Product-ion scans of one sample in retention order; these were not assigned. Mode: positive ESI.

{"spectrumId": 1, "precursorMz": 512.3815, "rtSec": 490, "ions": {"142.0245": 100.00,"369.3505": 7.04,"128.9498": 6.71,"149.1335": 5.76,"147.1134": 4.63}}

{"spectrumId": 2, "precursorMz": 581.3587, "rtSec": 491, "ions": {"581.3585": 100.00,"133.0856": 3.29}}

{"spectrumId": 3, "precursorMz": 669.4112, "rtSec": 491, "ions": {"669.4146": 100.00,"667.3987": 12.95,"133.0842": 5.47,"177.1106": 4.14,"283.2583": 4.06,"166.0877": 3.67,"631.3792": 3.42}}

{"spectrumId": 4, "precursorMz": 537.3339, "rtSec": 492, "ions": {"537.3323": 100.00,"120.9648": 4.48,"165.0864": 3.48,"164.0027": 3.20}}

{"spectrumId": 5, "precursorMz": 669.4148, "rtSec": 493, "ions": {"669.4111": 100.00,"166.0857": 9.19,"667.3994": 7.79,"283.2573": 5.69,"429.2914": 5.32,"667.8863": 4.29,"177.1116": 3.92,"259.0654": 3.92,"188.1009": 3.87,"221.1173": 3.87}}

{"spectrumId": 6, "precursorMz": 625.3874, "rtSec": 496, "ions": {"622.0225": 100.00,"623.0260": 24.78,"540.0013": 11.77,"477.9858": 5.19,"625.3853": 4.45}}

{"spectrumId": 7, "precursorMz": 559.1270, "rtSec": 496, "ions": {"559.1261": 100.00,"301.2050": 40.58,"223.0601": 18.95,"357.0641": 15.14,"287.0031": 13.94,"73.0455": 9.88,"355.0675": 8.44,"299.0614": 8.19,"519.2606": 8.07,"225.0575": 7.69,"300.0610": 7.32,"358.0629": 7.19,"301.0562": 6.57,"302.2081": 5.50}}

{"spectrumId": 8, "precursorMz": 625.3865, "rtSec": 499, "ions": {"622.0239": 100.00,"623.0262": 24.30,"540.0017": 12.73,"625.3861": 4.55,"477.9860": 4.47}}

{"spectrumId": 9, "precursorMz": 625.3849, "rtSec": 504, "ions": {"622.0225": 100.00,"623.0262": 25.20,"540.0013": 11.53,"625.3861": 5.95,"477.9837": 4.76}}

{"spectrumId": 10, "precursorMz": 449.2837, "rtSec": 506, "ions": {"449.2820": 100.00,"447.3897": 15.25,"166.0944": 7.75}}

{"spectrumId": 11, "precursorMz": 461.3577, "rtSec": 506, "ions": {"165.0889": 100.00,"443.3467": 12.49,"166.0937": 11.17,"205.1170": 6.90,"137.0950": 6.06,"95.0844": 4.27,"149.0951": 4.06,"177.0857": 4.00}}

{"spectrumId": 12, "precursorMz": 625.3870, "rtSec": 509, "ions": {"622.0244": 100.00,"623.0265": 23.61,"540.0026": 12.99,"477.9851": 5.32,"625.3875": 5.19}}

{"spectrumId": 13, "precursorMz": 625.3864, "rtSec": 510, "ions": {"622.0229": 100.00,"623.0250": 26.46,"540.0005": 11.71,"477.9855": 5.18,"625.3853": 4.79,"558.0111": 4.44}}

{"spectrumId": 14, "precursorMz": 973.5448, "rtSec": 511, "ions": {"973.5426": 100.00,"117.0906": 3.91,"861.4973": 3.58}}

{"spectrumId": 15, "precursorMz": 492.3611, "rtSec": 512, "ions": {"492.3628": 100.00,"292.1830": 49.51,"421.3257": 17.76,"490.3185": 8.94}}

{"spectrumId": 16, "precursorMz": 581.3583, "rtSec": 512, "ions": {"581.3613": 100.00,"397.3668": 4.20,"507.6103": 3.00}}

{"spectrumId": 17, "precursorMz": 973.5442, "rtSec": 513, "ions": {"973.5433": 100.00,"115.0757": 5.85,"177.1120": 5.72,"971.6196": 5.51}}

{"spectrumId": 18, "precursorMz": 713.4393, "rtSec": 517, "ions": {"713.4377": 100.00,"133.0838": 21.20,"117.0889": 13.67,"89.0591": 9.43,"221.1358": 7.37,"710.5060": 6.98,"711.4393": 6.64,"175.1294": 6.59,"279.8152": 5.58,"166.0876": 5.13,"619.4269": 5.08,"87.0425": 4.97,"695.5761": 4.97,"177.1091": 4.74}}

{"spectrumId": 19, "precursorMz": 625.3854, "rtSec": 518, "ions": {"622.0228": 100.00,"623.0259": 25.59,"540.0019": 13.46,"625.3865": 6.89,"558.0095": 4.69,"477.9843": 4.55}}

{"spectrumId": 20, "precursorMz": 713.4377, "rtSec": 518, "ions": {"713.4377": 100.00,"155.0957": 8.44,"166.0859": 8.44,"711.4288": 8.11,"144.0750": 7.57,"177.1112": 5.95,"710.5010": 5.95,"694.5757": 5.68,"133.0843": 5.35,"711.4965": 5.03,"357.2769": 4.76,"711.9248": 4.71,"117.0895": 4.27,"233.1753": 4.27}}

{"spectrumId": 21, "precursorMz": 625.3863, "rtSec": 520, "ions": {"622.0232": 100.00,"623.0260": 26.12,"540.0010": 12.12,"625.3859": 6.65,"477.9846": 5.23}}

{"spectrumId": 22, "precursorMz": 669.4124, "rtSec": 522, "ions": {"669.4113": 100.00,"667.4291": 6.45,"667.9021": 4.53,"144.0755": 4.39,"184.8892": 3.78,"354.0767": 2.95}}

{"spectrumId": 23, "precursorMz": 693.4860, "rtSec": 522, "ions": {"693.4854": 100.00,"89.0578": 15.78,"522.5249": 10.41,"690.9164": 9.88,"550.5500": 8.13,"659.4153": 7.07,"690.4166": 6.78,"221.1333": 5.97,"133.0857": 5.09,"226.2497": 4.68}}

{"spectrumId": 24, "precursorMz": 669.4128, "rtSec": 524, "ions": {"669.4122": 100.00,"469.3587": 11.70,"667.4124": 6.96,"133.0851": 5.85,"232.1264": 4.86,"637.4355": 3.59,"177.1064": 3.21,"175.1301": 2.94}}

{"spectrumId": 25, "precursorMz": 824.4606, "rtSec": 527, "ions": {"824.4632": 100.00,"821.9791": 7.45,"566.5460": 6.54,"233.1875": 6.27,"133.0857": 5.91,"821.5539": 5.82,"801.4801": 5.27,"357.2778": 5.04,"117.0915": 4.77,"822.4758": 4.64,"792.4710": 4.54,"165.0889": 4.27,"177.1145": 4.14,"277.2083": 4.09}}

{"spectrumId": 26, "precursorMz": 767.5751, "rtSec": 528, "ions": {"357.2755": 100.00,"358.2791": 26.17,"339.2646": 7.61}}

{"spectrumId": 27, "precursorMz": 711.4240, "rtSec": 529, "ions": {"711.4248": 100.00,"177.1114": 7.46,"233.1867": 6.62,"277.2168": 6.62,"709.4656": 6.53,"133.0844": 5.82,"89.0613": 5.56,"708.9464": 5.31,"708.4800": 4.72,"681.4227": 4.30,"709.4048": 4.17,"221.1360": 4.13,"681.9094": 4.09,"117.0879": 3.75}}

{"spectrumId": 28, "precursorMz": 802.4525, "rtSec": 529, "ions": {"802.4535": 100.00,"233.1831": 5.27,"277.2147": 4.82,"188.1004": 4.68,"177.1102": 4.44,"713.4368": 3.69,"799.9647": 3.69,"232.1264": 3.49,"799.5237": 3.49,"117.0888": 3.43,"759.4348": 3.43,"800.4760": 3.37,"451.2275": 3.07,"255.1509": 2.98}}

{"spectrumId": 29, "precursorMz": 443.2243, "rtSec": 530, "ions": {"197.0791": 100.00,"165.0892": 45.31,"198.0834": 12.25,"127.0383": 12.10,"109.0269": 10.73}}

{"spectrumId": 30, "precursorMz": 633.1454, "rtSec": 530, "ions": {"633.1454": 100.00,"357.0675": 15.54,"355.0689": 11.31,"356.0682": 9.67,"223.0613": 6.92,"225.0416": 6.60,"287.0062": 5.47,"301.0592": 5.30,"285.0118": 4.85,"630.3685": 4.74,"358.0687": 4.71,"266.9969": 4.37,"341.0210": 4.37,"372.0968": 4.00}}

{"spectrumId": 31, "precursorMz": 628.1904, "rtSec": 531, "ions": {"625.3876": 100.00,"355.0659": 65.04,"223.0615": 35.72,"626.3909": 31.88,"356.0672": 24.83,"299.0601": 20.92,"285.0070": 20.03,"225.0405": 16.91,"281.0478": 13.09,"266.9969": 12.76,"341.0155": 11.69,"357.0656": 11.15,"371.0995": 10.08,"359.0264": 9.61}}

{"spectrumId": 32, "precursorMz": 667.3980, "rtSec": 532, "ions": {"667.3992": 100.00,"524.4973": 18.48,"277.2131": 8.21,"525.5086": 7.97,"523.4956": 6.29,"233.1863": 4.51,"133.0880": 4.12,"312.2848": 3.91,"355.2628": 3.56,"135.0809": 3.16,"165.0880": 3.16,"209.1165": 2.95,"282.2878": 2.84,"664.9260": 2.81}}

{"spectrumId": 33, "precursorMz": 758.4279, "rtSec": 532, "ions": {"758.4293": 100.00,"755.5554": 9.09,"233.1889": 6.74,"756.4563": 6.74,"726.9255": 5.97,"714.4045": 4.78,"133.0845": 4.68,"177.1130": 4.39,"277.2126": 4.00,"115.0753": 3.82,"713.4480": 3.67,"726.4350": 3.49,"117.0889": 3.20,"714.9153": 2.97}}

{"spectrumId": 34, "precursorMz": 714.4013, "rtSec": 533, "ions": {"714.4023": 100.00,"414.2966": 5.43,"669.4049": 3.49,"233.1866": 3.24,"277.2155": 3.20,"712.4172": 2.96,"682.4135": 2.45,"711.9304": 1.95,"165.0882": 1.94,"625.3867": 1.80,"670.4086": 1.80,"415.2964": 1.67,"234.1907": 1.61,"147.0786": 1.57}}

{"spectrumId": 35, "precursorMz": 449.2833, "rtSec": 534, "ions": {"449.2835": 100.00,"165.0904": 66.16,"166.0961": 10.25,"80.9466": 3.66,"184.8868": 3.38}}

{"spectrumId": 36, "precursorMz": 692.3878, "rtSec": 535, "ions": {"692.3884": 100.00,"233.1873": 4.97,"355.2604": 4.26,"669.4116": 3.86,"277.2127": 3.02,"625.3901": 1.95,"356.2634": 1.95,"121.0636": 1.80,"581.3619": 1.79,"660.9084": 1.74,"670.4172": 1.67,"133.0856": 1.57,"690.4109": 1.39,"234.1892": 1.37}}

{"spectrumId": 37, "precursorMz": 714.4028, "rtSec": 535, "ions": {"714.4020": 100.00,"414.2968": 5.84,"233.1885": 4.45,"682.9135": 3.62,"277.2166": 3.34,"133.0831": 2.82,"669.4138": 2.64,"712.4316": 2.23,"581.3603": 2.08,"625.3865": 2.02,"147.0793": 1.73,"682.4149": 1.73,"670.4169": 1.43,"694.5672": 1.41}}

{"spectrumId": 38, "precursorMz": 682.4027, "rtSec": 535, "ions": {"682.4041": 100.00,"233.1884": 8.02,"277.2137": 7.93,"133.0842": 4.85,"193.1189": 3.54,"645.3839": 3.42,"165.0892": 3.20,"121.0636": 2.81,"680.4338": 2.59,"363.1804": 2.42,"117.0891": 2.26,"407.2003": 2.14,"643.4351": 2.14,"234.1946": 2.12}}

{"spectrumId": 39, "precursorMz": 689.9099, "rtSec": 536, "ions": {"355.2593": 100.00,"233.1897": 57.96,"669.4154": 50.59,"277.2113": 24.63,"660.3889": 23.07,"356.2613": 22.94,"625.3901": 22.63,"121.0641": 19.86,"407.2012": 19.30,"234.1938": 16.21,"670.4210": 15.53,"581.3630": 14.83,"689.9062": 14.07,"133.0840": 13.89}}

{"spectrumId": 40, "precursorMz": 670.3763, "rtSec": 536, "ions": {"670.3766": 100.00,"233.1878": 5.08,"625.3908": 2.99,"277.2133": 2.79,"581.3692": 1.97,"626.3936": 1.91,"638.3932": 1.86,"407.2032": 1.54,"668.3946": 1.53,"121.0641": 1.52,"165.0890": 1.50,"493.3094": 1.46,"651.3994": 1.31,"667.8982": 1.24}}

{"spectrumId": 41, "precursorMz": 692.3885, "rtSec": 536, "ions": {"692.3901": 100.00,"355.2601": 17.98,"277.2136": 4.97,"233.1866": 4.52,"356.2669": 4.29,"669.4161": 3.77,"660.9051": 3.51,"660.4037": 3.42,"165.0907": 2.50,"625.3856": 2.39,"670.4181": 2.22,"133.0833": 2.14,"451.2277": 2.01,"357.2765": 1.93}}

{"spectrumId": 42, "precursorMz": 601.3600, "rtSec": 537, "ions": {"601.3575": 100.00,"598.4514": 5.81,"233.1827": 3.13,"277.2103": 2.94,"165.0891": 2.81,"599.4647": 2.75,"184.8860": 2.55}}

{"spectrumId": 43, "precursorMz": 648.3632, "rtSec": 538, "ions": {"648.3633": 100.00,"625.3870": 5.36,"233.1873": 4.90,"581.3608": 3.28,"277.2145": 2.41,"537.3378": 1.78,"493.3095": 1.57,"121.0633": 1.53,"616.3798": 1.47,"626.3875": 1.39,"449.2877": 1.15,"407.2013": 0.95,"165.0886": 0.94,"149.0948": 0.88}}

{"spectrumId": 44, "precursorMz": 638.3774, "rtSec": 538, "ions": {"638.3766": 100.00,"233.1895": 4.67,"636.5682": 4.55,"277.2116": 4.39,"407.2058": 3.80,"121.0638": 3.75,"636.1509": 2.93,"165.0931": 2.77,"635.1514": 2.56,"216.9213": 2.16,"625.3838": 2.09,"363.1759": 1.97,"380.3327": 1.92,"636.4347": 1.85}}

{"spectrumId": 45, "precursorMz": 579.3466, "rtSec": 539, "ions": {"579.3455": 100.00,"165.0883": 4.45,"233.1892": 3.72,"121.0622": 3.31,"576.4341": 2.75,"133.0828": 2.64,"162.1334": 2.43,"541.4597": 2.37,"128.9522": 2.34,"147.0732": 2.31,"577.4586": 2.22}}

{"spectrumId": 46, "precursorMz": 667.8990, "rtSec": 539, "ions": {"524.5032": 100.00,"625.3925": 64.01,"277.2122": 52.54,"233.1883": 51.07,"177.1222": 37.65,"638.3853": 29.27,"581.3694": 27.27,"121.0657": 26.17,"626.3902": 23.45,"525.5016": 23.10,"665.4670": 22.91,"665.5692": 21.09,"149.0924": 18.73,"147.0775": 18.54}}

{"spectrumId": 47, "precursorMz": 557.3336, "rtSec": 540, "ions": {"557.3325": 100.00,"236.2337": 3.43,"233.1877": 2.73,"147.0775": 2.63}}

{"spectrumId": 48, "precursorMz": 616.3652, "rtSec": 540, "ions": {"616.3644": 100.00,"540.0016": 34.69,"475.9882": 14.49,"558.0171": 14.39,"477.9887": 11.20,"277.2141": 10.96,"393.9683": 10.58,"455.9838": 9.25,"331.9550": 6.06,"415.9664": 5.89,"413.9715": 4.97,"233.1858": 4.76,"351.9627": 4.69,"457.9818": 4.52}}

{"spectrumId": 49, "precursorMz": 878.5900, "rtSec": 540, "ions": {"878.5902": 100.00,"254.2085": 2.09,"255.2137": 1.36,"857.5955": 0.73,"875.5763": 0.62,"874.5606": 0.60,"858.5953": 0.54}}

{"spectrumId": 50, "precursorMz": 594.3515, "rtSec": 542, "ions": {"594.3506": 100.00,"121.0635": 3.46,"109.1007": 3.36,"581.3580": 3.36,"140.0694": 3.18,"277.2103": 3.11,"124.0868": 2.96,"233.1907": 2.71}}

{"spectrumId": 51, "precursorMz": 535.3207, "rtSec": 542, "ions": {"535.3176": 100.00,"495.2975": 96.09,"496.2976": 45.17,"282.2759": 26.03,"142.0236": 12.63,"397.3818": 10.11,"281.2918": 8.81,"121.0630": 7.58,"361.1881": 6.89,"277.2220": 6.66}}

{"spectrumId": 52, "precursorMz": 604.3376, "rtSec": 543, "ions": {"604.3378": 100.00,"537.3400": 7.76,"581.3666": 6.99,"233.1881": 5.25,"449.2873": 3.75,"493.3097": 2.76,"147.0788": 2.42,"277.2150": 1.81,"582.3713": 1.72,"165.0886": 1.65,"563.3466": 1.53,"287.1408": 1.37,"164.0026": 1.33,"121.0648": 1.31}}

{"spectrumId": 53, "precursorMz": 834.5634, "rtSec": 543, "ions": {"834.5652": 100.00,"254.2102": 1.69,"255.2129": 1.15,"776.5298": 1.08,"361.2315": 0.97,"408.1922": 0.82,"814.5909": 0.80,"89.0577": 0.78,"298.2335": 0.64,"831.5333": 0.54}}

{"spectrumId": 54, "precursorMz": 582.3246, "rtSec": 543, "ions": {"582.3239": 100.00,"537.3350": 3.99,"233.1874": 3.37,"493.3060": 3.30,"558.0212": 2.00,"579.8460": 1.89,"449.2775": 1.77,"538.3469": 1.73,"450.2889": 1.66,"277.2118": 1.57,"363.1751": 1.48,"147.0803": 1.30,"475.3001": 1.26,"563.3484": 1.10}}

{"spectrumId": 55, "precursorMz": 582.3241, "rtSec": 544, "ions": {"582.3240": 100.00,"537.3355": 9.47,"493.3119": 8.15,"164.9183": 5.22,"538.3500": 2.96,"233.1866": 2.93,"449.2808": 2.67,"121.0643": 2.16,"494.3139": 1.97,"519.3270": 1.94,"147.0766": 1.87,"228.1448": 1.55,"277.2176": 1.43,"101.0703": 1.39}}

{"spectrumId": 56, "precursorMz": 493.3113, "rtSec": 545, "ions": {"493.3091": 100.00,"491.2928": 4.97,"184.8866": 3.72,"490.3390": 2.57,"361.1877": 2.54}}

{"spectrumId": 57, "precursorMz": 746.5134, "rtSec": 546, "ions": {"746.5123": 100.00,"164.9179": 1.08,"475.3024": 0.61,"255.2141": 0.51}}

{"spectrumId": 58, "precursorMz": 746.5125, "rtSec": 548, "ions": {"746.5137": 100.00,"222.8767": 1.01,"254.2061": 0.84,"743.4950": 0.70,"164.9202": 0.61,"744.5137": 0.56,"493.3073": 0.53}}

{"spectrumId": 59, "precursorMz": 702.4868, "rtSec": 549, "ions": {"702.4866": 100.00,"177.1127": 0.62,"184.0707": 0.52}}

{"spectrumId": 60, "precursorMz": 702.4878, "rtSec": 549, "ions": {"702.4877": 100.00,"449.2853": 0.74,"560.4991": 0.60}}

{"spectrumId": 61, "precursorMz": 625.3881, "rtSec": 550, "ions": {"622.0247": 100.00,"623.0273": 25.37,"540.0031": 13.31,"625.3878": 8.21,"477.9870": 5.65,"558.0131": 4.01}}

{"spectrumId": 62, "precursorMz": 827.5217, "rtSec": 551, "ions": {"827.5221": 100.00,"566.5353": 3.96,"268.2715": 1.62}}

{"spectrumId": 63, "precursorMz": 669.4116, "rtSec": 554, "ions": {"669.4141": 100.00,"277.2129": 10.28,"357.2711": 4.59,"133.0856": 3.07,"667.4642": 2.95,"123.1202": 2.80,"109.1025": 2.37,"295.2267": 2.31}}

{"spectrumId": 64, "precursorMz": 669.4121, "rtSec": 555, "ions": {"669.4134": 100.00,"667.4838": 6.33,"109.1015": 3.65,"357.2732": 3.60,"277.2126": 2.92,"215.1805": 2.59,"149.1296": 2.40,"80.9472": 2.24}}

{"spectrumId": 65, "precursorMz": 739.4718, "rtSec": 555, "ions": {"739.4726": 100.00,"736.5306": 8.20,"164.9189": 5.63,"737.5341": 5.04,"233.1823": 2.06,"177.1104": 1.78,"669.4110": 1.78,"339.2690": 1.74,"736.4821": 1.72,"284.8192": 1.66,"414.2870": 1.64}}

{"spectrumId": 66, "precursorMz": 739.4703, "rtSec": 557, "ions": {"739.4702": 100.00,"414.2986": 30.71,"736.5291": 11.80,"164.9176": 11.48,"737.5266": 9.46,"427.3149": 7.96,"669.4152": 7.76,"89.0602": 6.52,"401.3009": 6.52,"321.2565": 6.20,"654.3840": 5.80}}

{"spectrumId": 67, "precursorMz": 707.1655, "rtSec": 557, "ions": {"707.1647": 100.00,"357.0640": 12.60,"299.0596": 9.00,"355.0671": 7.78,"223.0616": 4.28,"356.0678": 4.28,"164.9191": 3.71,"225.0539": 3.67,"371.0963": 3.56,"431.0872": 3.46,"281.0497": 3.42,"286.0105": 3.19,"285.0084": 3.14,"358.0698": 3.06}}

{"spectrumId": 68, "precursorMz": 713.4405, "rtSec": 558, "ions": {"713.4435": 100.00,"711.1641": 24.37,"710.1589": 22.68,"427.3121": 9.53,"262.2538": 9.42,"140.0707": 3.51,"536.4994": 3.14,"224.1225": 2.88,"283.2675": 2.88,"313.2708": 2.88}}

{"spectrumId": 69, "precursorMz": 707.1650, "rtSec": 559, "ions": {"707.1636": 100.00,"357.0691": 8.51,"299.0609": 7.76,"355.0671": 7.44,"361.0231": 7.01,"356.0732": 6.85,"427.3188": 5.00,"343.0144": 4.94,"285.0067": 4.84,"225.0640": 4.64,"705.5085": 4.13,"431.0845": 3.60,"359.0249": 3.57,"358.0706": 3.54}}

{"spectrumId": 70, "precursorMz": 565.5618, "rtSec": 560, "ions": {"282.2782": 100.00,"310.3083": 86.62,"281.2921": 22.92,"309.3244": 22.24,"311.3113": 20.94,"299.3022": 16.52,"283.2773": 15.66,"327.3342": 14.26,"427.3125": 11.51,"164.9196": 11.46,"142.9377": 7.26,"565.5641": 6.73,"328.3377": 5.05,"300.3039": 5.01}}

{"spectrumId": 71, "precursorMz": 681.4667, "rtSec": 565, "ions": {"538.5167": 100.00,"681.4622": 81.69,"539.5187": 29.91,"537.5042": 15.52,"540.5173": 10.13,"520.5084": 9.64,"326.2958": 6.47,"133.0839": 6.11,"142.9352": 4.79,"184.8874": 4.79,"339.2678": 4.73,"636.4961": 4.73,"108.0873": 4.61}}

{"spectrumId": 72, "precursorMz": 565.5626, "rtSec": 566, "ions": {"310.3081": 100.00,"282.2777": 85.99,"327.3337": 27.12,"299.3032": 24.19,"309.3220": 19.45,"311.3119": 17.63,"283.2805": 16.97,"281.2942": 14.16,"565.5629": 7.87,"328.3397": 5.42,"142.9380": 4.27}}

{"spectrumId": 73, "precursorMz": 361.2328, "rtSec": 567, "ions": {"361.2329": 100.00,"184.8877": 10.03,"359.2104": 3.67}}

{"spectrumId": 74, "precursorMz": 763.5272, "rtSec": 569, "ions": {"763.5289": 100.00,"227.2028": 1.15,"761.4785": 1.02,"760.4904": 0.93,"761.5751": 0.83,"760.5792": 0.79,"761.6183": 0.76,"228.2040": 0.76,"342.7692": 0.57,"623.4003": 0.52}}

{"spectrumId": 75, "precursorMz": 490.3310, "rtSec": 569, "ions": {"490.3332": 100.00,"208.0419": 17.32,"210.0372": 4.03,"165.0873": 3.59,"363.1705": 3.34,"184.8870": 3.29}}

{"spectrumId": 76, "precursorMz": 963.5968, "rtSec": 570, "ions": {"963.5984": 100.00,"683.3572": 8.86,"684.3480": 2.02,"337.2814": 2.00,"801.4879": 2.00}}

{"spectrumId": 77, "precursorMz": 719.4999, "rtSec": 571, "ions": {"719.5028": 100.00,"264.2670": 5.13,"536.5007": 1.31,"716.4483": 1.29,"415.3111": 1.11,"228.2024": 1.03,"265.2693": 1.02,"414.2988": 0.81,"587.5396": 0.80,"201.1655": 0.76,"717.5048": 0.72,"518.4787": 0.68,"142.9367": 0.66,"603.4357": 0.63}}

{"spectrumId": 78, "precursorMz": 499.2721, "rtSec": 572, "ions": {"499.2725": 100.00,"229.1775": 8.48,"497.3470": 8.34,"184.8880": 8.05,"80.9468": 6.54,"361.2230": 5.82,"496.3222": 5.54}}

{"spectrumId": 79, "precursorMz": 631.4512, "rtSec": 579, "ions": {"631.4515": 100.00,"355.0667": 2.71,"223.2072": 2.27,"365.2841": 1.90,"628.3987": 1.79,"357.0630": 1.55}}

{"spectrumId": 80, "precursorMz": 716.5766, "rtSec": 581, "ions": {"713.4402": 100.00,"416.3145": 58.94,"714.4435": 54.44,"417.3140": 20.61,"341.2838": 20.24,"323.2698": 10.85,"414.2937": 7.11,"342.2842": 6.98,"158.0797": 5.61,"252.1592": 5.13,"603.4306": 4.78,"135.1163": 4.62}}

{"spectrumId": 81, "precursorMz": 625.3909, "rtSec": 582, "ions": {"622.0245": 100.00,"623.0282": 24.40,"625.3895": 17.80,"540.0032": 14.21,"477.9862": 5.15,"558.0137": 5.00,"393.9667": 4.67,"475.9912": 4.45,"455.9849": 4.03}}

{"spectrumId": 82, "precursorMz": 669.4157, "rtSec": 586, "ions": {"669.4146": 100.00,"355.2578": 2.49,"666.5195": 2.45,"666.6019": 2.00,"469.3625": 1.85,"667.4763": 1.33,"119.0828": 1.09}}

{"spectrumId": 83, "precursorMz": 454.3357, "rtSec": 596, "ions": {"187.0347": 100.00,"188.0371": 15.53,"451.2945": 14.33,"184.8892": 7.37,"270.3167": 7.17,"242.8450": 5.14}}

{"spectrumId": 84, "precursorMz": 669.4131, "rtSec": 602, "ions": {"669.4144": 100.00,"414.2978": 23.62,"339.2681": 10.87,"415.2995": 4.05,"321.2553": 3.27,"158.0800": 3.26,"201.1631": 3.03,"215.1791": 2.73,"229.1921": 2.07,"416.3014": 1.92,"229.1559": 1.80,"355.2614": 1.65,"191.1433": 1.42,"243.2072": 1.33}}

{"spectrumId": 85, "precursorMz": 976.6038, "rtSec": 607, "ions": {"392.1975": 100.00,"165.0891": 71.34,"393.2011": 24.89,"113.0593": 20.70,"436.1865": 10.64,"166.0941": 9.41,"394.1983": 8.23,"241.0989": 5.62,"548.2397": 4.55,"156.0104": 4.21}}

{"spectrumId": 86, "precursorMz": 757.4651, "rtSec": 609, "ions": {"757.4674": 100.00,"755.5399": 36.89,"723.4884": 15.77,"699.4852": 12.27,"724.4957": 11.40,"697.4719": 10.02,"717.5105": 7.03,"718.5137": 6.21,"701.5040": 5.78,"698.4839": 4.63,"700.4908": 4.60,"476.2688": 4.06,"270.2487": 3.72,"696.5401": 2.62}}

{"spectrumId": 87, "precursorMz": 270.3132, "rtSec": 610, "ions": {"270.3135": 100.00,"186.2214": 23.91,"254.2451": 8.22,"187.2251": 7.72,"100.0716": 5.67,"176.1402": 4.92}}

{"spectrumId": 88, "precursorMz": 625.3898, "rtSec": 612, "ions": {"622.0256": 100.00,"625.3892": 29.30,"623.0281": 25.81,"540.0022": 12.01,"477.9871": 5.03}}

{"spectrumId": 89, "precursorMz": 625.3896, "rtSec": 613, "ions": {"622.0256": 100.00,"625.3889": 32.42,"623.0284": 22.92,"540.0022": 12.04,"477.9845": 4.84}}

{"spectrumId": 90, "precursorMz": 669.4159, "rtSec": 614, "ions": {"669.4140": 100.00,"667.4894": 50.24,"414.2963": 4.36}}

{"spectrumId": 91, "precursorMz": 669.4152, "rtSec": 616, "ions": {"669.4162": 100.00,"667.4854": 13.94,"145.0586": 1.64,"414.2975": 1.26,"294.2803": 1.13,"666.6096": 0.99,"284.8143": 0.93,"629.3718": 0.87,"322.2663": 0.80,"311.2955": 0.77}}

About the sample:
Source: Homo sapiens
MS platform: maXis
Study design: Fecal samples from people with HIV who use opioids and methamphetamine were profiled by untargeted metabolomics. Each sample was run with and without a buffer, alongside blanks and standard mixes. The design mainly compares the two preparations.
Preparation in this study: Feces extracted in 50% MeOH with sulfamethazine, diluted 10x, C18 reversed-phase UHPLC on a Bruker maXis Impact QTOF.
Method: C18 RP-UHPLC, Bruker maXis Impact
Treatment: with buffer
Extract: 50% methanol
Material: feces
Clinical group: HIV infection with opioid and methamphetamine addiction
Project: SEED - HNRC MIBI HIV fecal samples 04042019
